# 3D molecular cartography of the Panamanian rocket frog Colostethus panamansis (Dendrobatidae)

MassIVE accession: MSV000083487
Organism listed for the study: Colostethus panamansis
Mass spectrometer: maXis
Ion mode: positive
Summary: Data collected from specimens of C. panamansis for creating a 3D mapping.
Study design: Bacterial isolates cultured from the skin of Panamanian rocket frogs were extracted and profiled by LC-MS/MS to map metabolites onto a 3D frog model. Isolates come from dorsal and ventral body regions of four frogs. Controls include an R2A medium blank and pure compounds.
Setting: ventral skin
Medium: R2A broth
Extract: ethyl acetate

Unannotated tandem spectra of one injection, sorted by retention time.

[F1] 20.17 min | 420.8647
# ++ [10-40%]
124.033 / 139.024 / 147.000 / 147.093 / 170.027 / 188.035 / 195.118 / 197.060 / 199.039 / 220.144 / 254.111 / 263.193 / 277.163 / 287.165 / 330.235 / 331.110 / 333.217 / 351.181 / 356.211 / 363.249 / 365.218 / 385.248 / 419.300
# +++ [above 40% of base peak]
158.963 / 216.923 / 218.919 / 226.950 / 360.247

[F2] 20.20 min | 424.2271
# + [below 10%]
126.022 / 140.959 / 206.116 / 218.913 / 237.110 / 246.199 / 338.187 / 365.226 / 378.171 / 379.240 / 381.283 / 422.253
# ++ [10-40%]
124.037 / 152.028 / 158.963 / 208.095 / 222.110 / 262.145 / 276.156 / 279.127 / 298.168 / 333.134 / 333.219 / 339.226 / 361.248 / 378.246
# +++ [above 40% of base peak]
188.034 / 360.250

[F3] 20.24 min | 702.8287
# + [below 10%]
294.939 / 430.913
# ++ [10-40%]
158.964 / 362.922 / 698.987 / 699.491
# +++ [above 40% of base peak]
226.951

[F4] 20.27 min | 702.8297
# + [below 10%]
227.952 / 699.996
# ++ [10-40%]
158.963 / 362.928 / 698.994 / 699.487
# +++ [above 40% of base peak]
226.950

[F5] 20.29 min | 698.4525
# + [below 10%]
115.115 / 173.151 / 174.151 / 175.031 / 185.136 / 185.192 / 186.122 / 209.086 / 216.936 / 232.893 / 235.161 / 251.031 / 253.036 / 272.199 / 277.174 / 294.934 / 312.038 / 352.892 / 369.017 / 403.274 / 422.875 / 453.142 / 543.380
# ++ [10-40%]
158.960 / 218.923 / 362.927 / 446.237
# +++ [above 40% of base peak]
226.950

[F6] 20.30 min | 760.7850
# + [below 10%]
159.978 / 286.045 / 294.938 / 353.891 / 362.921 / 430.909 / 446.220 / 556.870 / 691.513 / 756.987
# ++ [10-40%]
158.962 / 218.918 / 352.897 / 354.892 / 420.889
# +++ [above 40% of base peak]
216.921 / 226.952

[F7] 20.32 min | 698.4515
# + [below 10%]
203.180 / 272.195 / 290.230 / 300.050 / 330.239 / 350.217 / 371.254 / 430.280 / 559.384 / 658.804
# ++ [10-40%]
115.110 / 158.962 / 216.922 / 218.916 / 231.192 / 232.893 / 301.220 / 354.896 / 362.925 / 422.867 / 428.253 / 430.914 / 445.310 / 446.319 / 696.054 / 696.647
# +++ [above 40% of base peak]
173.153 / 226.950

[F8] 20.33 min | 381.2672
# + [below 10%]
103.124 / 113.075 / 123.082 / 157.137 / 165.109 / 166.080 / 175.033 / 206.082 / 235.141 / 263.175 / 265.155 / 280.167 / 304.210 / 322.209
# ++ [10-40%]
112.076 / 126.091 / 178.087 / 180.101 / 206.117 / 225.160 / 236.127 / 263.136 / 279.167 / 292.170 / 337.234
# +++ [above 40% of base peak]
234.110 / 291.171 / 336.227

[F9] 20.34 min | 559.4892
# + [below 10%]
236.140 / 339.254 / 437.217
# ++ [10-40%]
109.105 / 133.016 / 162.053 / 205.052 / 209.133 / 215.009 / 218.915 / 226.921 / 227.951 / 228.963 / 229.001 / 237.108 / 249.110 / 261.979 / 267.029 / 267.128 / 283.124 / 298.099 / 379.042 / 387.195 / 425.152 / 557.486
# +++ [above 40% of base peak]
158.962 / 216.923 / 226.950

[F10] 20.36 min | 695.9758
# + [below 10%]
101.097 / 115.040 / 159.156 / 225.976 / 233.172 / 290.852 / 342.858 / 354.887 / 362.933 / 422.889 / 430.274 / 443.083 / 445.234 / 453.286 / 693.193
# ++ [10-40%]
115.111 / 158.021 / 158.963 / 173.155 / 216.922 / 218.916 / 227.950 / 251.034 / 352.897 / 357.139 / 427.260 / 446.230
# +++ [above 40% of base peak]
226.951

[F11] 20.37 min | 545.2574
# + [below 10%]
112.087 / 123.080 / 131.019 / 137.050 / 150.084 / 161.041 / 166.995 / 173.073 / 181.024 / 182.044 / 186.976 / 215.026 / 217.104 / 268.125 / 278.182 / 286.900 / 314.236 / 417.026 / 467.293 / 519.451 / 543.307
# ++ [10-40%]
140.071 / 163.003 / 218.920 / 348.260 / 406.284
# +++ [above 40% of base peak]
216.921 / 405.268

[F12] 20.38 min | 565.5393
# + [below 10%]
96.925 / 131.007 / 175.035 / 204.994 / 213.107 / 217.087 / 218.916 / 251.034 / 263.027 / 310.131 / 369.087 / 382.224 / 405.272 / 409.241 / 417.003 / 428.251 / 563.390
# ++ [10-40%]
158.965 / 206.898 / 283.280 / 299.307 / 309.321 / 311.312 / 327.342 / 427.255
# +++ [above 40% of base peak]
226.950 / 282.278 / 310.307
